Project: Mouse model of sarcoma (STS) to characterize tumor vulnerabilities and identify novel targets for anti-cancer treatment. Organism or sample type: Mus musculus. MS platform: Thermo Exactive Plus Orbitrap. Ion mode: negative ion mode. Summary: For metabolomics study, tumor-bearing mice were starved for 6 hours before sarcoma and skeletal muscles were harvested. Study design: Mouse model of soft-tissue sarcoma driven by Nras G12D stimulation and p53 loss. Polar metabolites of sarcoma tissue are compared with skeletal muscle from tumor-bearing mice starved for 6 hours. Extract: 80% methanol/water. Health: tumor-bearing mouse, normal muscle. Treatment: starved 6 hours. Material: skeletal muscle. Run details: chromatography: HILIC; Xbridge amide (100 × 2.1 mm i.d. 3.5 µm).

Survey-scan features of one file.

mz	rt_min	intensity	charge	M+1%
125.001	2.59	1.9e5	-	-
216.981	2.59	3.0e4	-	-
204.067	2.59	1.2e4	-	-
126.987	2.61	1.4e5	-	-
181.000	2.61	9.3e4	-	-
888.628	2.61	9.2e4	1	74
240.000	2.61	7.4e4	-	-
487.367	2.61	7.1e4	1	46
125.929	2.61	6.7e4	-	-
372.304	2.61	6.7e4	1	36
125.995	2.61	6.1e4	-	-
742.334	2.61	1.8e4	-	-
114.936	2.64	1.5e5	-	-
126.905	2.64	1.3e5	-	-
136.863	2.64	3.9e4	-	-
137.941	2.64	2.7e4	-	-
203.989	2.64	2.7e4	-	-
109.004	2.64	2.4e4	-	-
248.973	2.64	2.1e4	-	-
125.900	2.64	1.7e4	-	-
716.301	2.64	1.5e4	-	-
773.538	2.66	2.6e5	1	46
189.004	2.66	1.4e5	-	-
161.009	2.66	6.7e4	-	-
293.176	2.66	3.4e4	-	-
158.912	2.66	3.3e4	-	-
160.911	2.66	2.4e4	-	-
881.523	2.68	3.3e5	1	58
145.014	2.68	3.1e5	-	-
788.549	2.68	2.9e5	1	54
124.988	2.68	2.8e5	-	-
223.997	2.68	2.7e5	-	-
861.555	2.68	2.3e5	1	46
197.032	2.68	2.2e5	-	-
115.004	2.68	1.6e5	-	-
833.521	2.68	1.3e5	-	-
126.998	2.68	1.1e5	-	-
832.516	2.68	1.0e5	-	-
72.993	2.68	9.7e4	-	-
80.965	2.68	9.4e4	-	-
225.994	2.68	9.4e4	-	-
235.997	2.68	8.4e4	-	-
129.031	2.68	7.6e4	-	-
137.024	2.68	6.3e4	-	-
277.007	2.68	5.4e4	-	-
104.018	2.68	4.7e4	-	-
226.012	2.68	4.7e4	-	-
147.030	2.68	4.4e4	-	-
131.071	2.68	4.3e4	-	-
131.035	2.68	4.2e4	-	-
458.349	2.70	3.6e5	-	-
263.041	2.70	3.4e5	-	-
482.349	2.70	3.0e5	1	32
87.045	2.70	2.9e5	-	-
178.051	2.70	2.3e5	-	-
810.533	2.70	2.2e5	1	42
786.533	2.70	2.2e5	1	58
441.242	2.70	2.0e5	-	-
192.067	2.70	2.0e5	-	-
148.040	2.70	1.9e5	-	-
405.265	2.70	1.9e5	-	-
806.501	2.70	1.5e5	1	64
552.273	2.70	1.4e5	-	-
295.067	2.70	1.4e5	-	-
416.330	2.70	1.4e5	-	-
180.061	2.70	1.4e5	-	-
181.051	2.70	1.3e5	-	-
259.023	2.70	1.3e5	-	-
307.264	2.70	9.5e4	-	-
187.098	2.70	8.2e4	-	-
390.315	2.70	7.3e4	-	-
506.289	2.70	7.1e4	-	-
462.336	2.70	7.1e4	-	-
500.309	2.70	7.0e4	-	-
83.014	2.70	6.9e4	-	-
265.075	2.70	5.8e4	-	-
443.239	2.70	5.4e4	-	-
144.045	2.70	5.3e4	-	-
500.291	2.70	4.5e4	-	-
175.025	2.70	4.4e4	-	-
232.119	2.70	4.2e4	-	-
388.299	2.70	3.8e4	-	-
392.312	2.70	3.5e4	-	-
518.280	2.70	3.4e4	-	-
327.182	2.70	3.3e4	-	-
157.014	2.70	2.0e4	-	-
760.517	2.70	1.8e4	-	-
132.049	2.70	1.6e4	-	-
524.329	2.70	1.6e4	-	-
317.226	2.70	1.6e4	-	-
784.516	2.70	1.5e4	-	-
500.270	2.70	1.4e4	-	-
213.017	2.70	1.4e4	-	-
135.990	2.71	1.9e5	-	-
468.265	2.71	1.8e5	1	37
432.289	2.71	1.5e5	-	-
621.337	2.71	1.1e5	1	52
103.004	2.71	1.1e5	-	-
498.312	2.71	9.3e4	-	-
158.061	2.71	7.6e4	-	-
